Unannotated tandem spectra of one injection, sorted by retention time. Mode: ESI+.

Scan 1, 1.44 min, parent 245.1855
107.0857 : 0.027
120.0807 : 0.047
125.0961 : 0.152
132.1019 : 1.000
189.1116 : 0.035
199.1800 : 0.311
245.1853 : 0.400

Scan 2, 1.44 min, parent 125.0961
105.0702 : 0.095
107.0495 : 0.023
107.0858 : 0.778
109.0651 : 0.031
110.0364 : 0.019
111.0441 : 0.036
125.0962 : 1.000

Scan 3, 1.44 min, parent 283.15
109.0649 : 0.006
247.1331 : 0.008
265.1408 : 0.239
272.8847 : 0.005
283.1508 : 1.000

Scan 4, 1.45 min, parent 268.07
113.0422 : 0.067
116.9658 : 0.070
143.0016 : 0.110
153.0543 : 0.434
158.9951 : 0.170
169.0490 : 0.095
176.0205 : 0.059
177.0057 : 0.064
183.0641 : 0.086
184.0719 : 0.066
185.0129 : 0.065
185.0805 : 1.000
188.8961 : 0.086
194.0816 : 0.098
195.0873 : 0.081
199.0438 : 0.076
211.0555 : 0.071
216.8905 : 0.536
223.0529 : 0.245
232.0586 : 0.096
234.9012 : 0.263
244.8854 : 0.751
245.0693 : 0.115

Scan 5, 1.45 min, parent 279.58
103.0547 : 0.031
120.0809 : 1.000
121.0841 : 0.028
132.1020 : 0.043
149.0232 : 0.178
153.0542 : 0.038
166.0857 : 0.029
185.0806 : 0.109
228.9131 : 0.021

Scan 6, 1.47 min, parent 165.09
100.9525 : 0.038
116.9663 : 0.078
118.9632 : 0.136
119.0855 : 0.030
123.0805 : 0.034
137.0959 : 0.026
139.9820 : 0.066
141.9782 : 1.000
147.0438 : 0.102
147.0804 : 0.026
165.0901 : 0.046

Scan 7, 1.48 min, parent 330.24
118.0862 : 0.035
136.0759 : 0.037
137.0789 : 0.042
171.1489 : 0.200
185.1646 : 1.000
199.1433 : 0.030
213.1595 : 0.152
217.1552 : 0.069
231.1696 : 0.083

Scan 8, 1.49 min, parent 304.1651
116.0705 : 0.029
127.0864 : 0.049
130.0650 : 0.116
132.0807 : 0.166
144.0806 : 0.227
146.0597 : 0.054
159.0915 : 0.563
170.0599 : 0.136
188.0704 : 1.000
205.0969 : 0.488
241.1319 : 0.029
259.1436 : 0.048
287.1385 : 0.238
304.1659 : 0.025

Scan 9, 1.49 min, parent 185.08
107.0858 : 0.090
109.0652 : 0.057
109.1017 : 0.020
110.0365 : 0.055
111.0805 : 0.025
114.9565 : 0.056
115.9638 : 0.024
116.9723 : 0.039
117.9798 : 0.055
121.1014 : 0.136
123.1170 : 0.046
125.0598 : 0.405
125.0962 : 0.045
139.0753 : 0.022
139.1116 : 0.107
149.0968 : 0.071
149.1324 : 0.021
153.0545 : 1.000
154.0624 : 0.262
167.1065 : 0.104
170.0572 : 0.083
185.0807 : 0.468

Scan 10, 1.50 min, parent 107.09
105.0448 : 0.088
105.0702 : 1.000

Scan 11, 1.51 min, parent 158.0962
102.0918 : 0.017
106.9922 : 0.375
111.9685 : 0.040
116.0165 : 0.015
125.0025 : 0.472
130.0649 : 0.015
143.0728 : 0.141
158.0962 : 1.000

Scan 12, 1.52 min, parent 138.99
111.0807 : 0.031
114.9711 : 0.029
115.9702 : 1.000
121.0285 : 0.134
121.0649 : 0.040
121.1015 : 0.049

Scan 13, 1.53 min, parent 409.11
120.0811 : 0.062
218.0552 : 0.067
242.8336 : 0.079
409.1104 : 1.000

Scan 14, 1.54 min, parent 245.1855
123.0800 : 0.054
125.0962 : 0.075
132.1020 : 1.000
189.1118 : 0.070
199.1800 : 0.258
223.1287 : 0.047
245.1853 : 0.328

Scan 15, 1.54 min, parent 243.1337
113.0710 : 0.023
129.0659 : 0.113
130.0863 : 0.038
132.1019 : 1.000
141.0658 : 0.108
144.1020 : 0.055
197.1283 : 0.722
225.1230 : 0.023
243.1341 : 0.056

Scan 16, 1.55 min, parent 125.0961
105.0703 : 0.099
107.0495 : 0.024
107.0858 : 0.920
109.0649 : 0.059
111.0442 : 0.129
123.0198 : 0.020
125.0962 : 1.000

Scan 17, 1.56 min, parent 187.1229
123.0805 : 0.075
143.0729 : 0.021
144.0806 : 0.112
155.0725 : 0.021
158.0963 : 0.521
168.0806 : 0.024
170.0962 : 1.000
187.1228 : 0.069

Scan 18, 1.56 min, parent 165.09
100.9527 : 0.040
116.9663 : 0.083
118.9631 : 0.143
119.0855 : 0.028
123.0805 : 0.026
139.9820 : 0.056
141.9782 : 1.000
147.0439 : 0.102
165.0899 : 0.048

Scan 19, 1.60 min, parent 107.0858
103.0545 : 0.014
105.0450 : 0.047
105.0702 : 0.506
107.0858 : 1.000

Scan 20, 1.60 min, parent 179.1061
105.0703 : 0.235
107.0860 : 0.094
109.0651 : 0.085
109.1018 : 0.064
119.0490 : 0.065
119.0857 : 0.405
123.0805 : 0.074
133.0649 : 0.091
133.1012 : 1.000
137.0600 : 0.336
137.0963 : 0.098
137.9641 : 0.073
137.9865 : 0.084
139.9818 : 0.082
147.0438 : 0.226
151.0751 : 0.504
151.1115 : 0.066
155.9746 : 0.269
161.0592 : 0.320
161.0952 : 0.316
161.1318 : 0.069
179.1057 : 0.577

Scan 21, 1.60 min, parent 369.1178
119.0492 : 0.039
127.0388 : 0.039
147.0440 : 0.086
175.0388 : 0.460
207.0650 : 1.000

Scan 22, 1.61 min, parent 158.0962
106.9922 : 0.851
111.9686 : 0.071
116.0168 : 0.051
125.0025 : 1.000
143.0725 : 0.114
158.0963 : 0.750

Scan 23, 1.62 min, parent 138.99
111.0804 : 0.040
114.9713 : 0.035
115.9702 : 1.000
121.0285 : 0.110
121.0648 : 0.021
121.1012 : 0.047

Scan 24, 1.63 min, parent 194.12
103.0544 : 0.026
120.0809 : 1.000
135.0440 : 0.129
135.0800 : 0.025
136.1119 : 0.026
141.9699 : 0.102
142.9787 : 0.048
156.9572 : 0.024
170.9727 : 0.168
188.9250 : 0.028
194.1174 : 0.377

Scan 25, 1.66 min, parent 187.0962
101.0238 : 0.021
105.0701 : 0.090
123.0805 : 1.000
127.0755 : 0.024
141.0908 : 0.147
144.0806 : 0.022
151.0751 : 0.194
158.0964 : 0.102
169.0858 : 0.078
170.0962 : 0.218
187.0965 : 0.085

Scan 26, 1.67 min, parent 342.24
116.0707 : 0.877
120.0116 : 0.020
199.1802 : 1.000
227.1745 : 0.092
229.1539 : 0.116

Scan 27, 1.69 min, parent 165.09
100.9525 : 0.048
116.9663 : 0.091
118.9631 : 0.148
119.0493 : 0.021
119.0854 : 0.026
123.0805 : 0.033
133.0648 : 0.021
137.0956 : 0.024
139.9819 : 0.062
141.9781 : 1.000
147.0438 : 0.129
165.0902 : 0.065

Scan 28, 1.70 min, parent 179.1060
105.0701 : 0.263
107.0860 : 0.096
109.1012 : 0.066
115.0406 : 0.062
119.0495 : 0.229
119.0858 : 0.471
121.0650 : 0.093
121.1010 : 0.097
123.1166 : 0.082
133.0648 : 0.130
133.1012 : 0.630
135.0810 : 0.071
135.1157 : 0.070
137.0597 : 0.631
137.0959 : 0.080
137.9869 : 0.281
139.9823 : 0.102
147.0436 : 0.413
151.1115 : 0.131
155.9748 : 0.376
161.0594 : 0.306
161.0959 : 0.364
161.1325 : 0.110
179.1061 : 1.000

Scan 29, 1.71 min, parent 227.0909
123.0438 : 0.023
140.0467 : 0.089
149.0598 : 0.036
155.0701 : 0.152
167.0701 : 1.000
177.0545 : 0.063
181.0493 : 0.205
181.0852 : 0.029
209.0806 : 0.075
227.0895 : 0.020

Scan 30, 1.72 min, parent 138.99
111.0805 : 0.036
114.9710 : 0.030
115.9701 : 1.000
121.0284 : 0.132
121.0650 : 0.028
121.1013 : 0.077

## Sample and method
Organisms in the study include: Homo sapiens, Felis catus
MS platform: qExactive
Study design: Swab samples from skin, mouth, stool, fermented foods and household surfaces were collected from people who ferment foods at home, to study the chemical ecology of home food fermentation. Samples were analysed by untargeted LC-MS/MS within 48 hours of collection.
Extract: 70% methanol swab extract
Method: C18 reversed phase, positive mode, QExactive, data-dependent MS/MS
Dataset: Fermentation Festival Samples GNPS
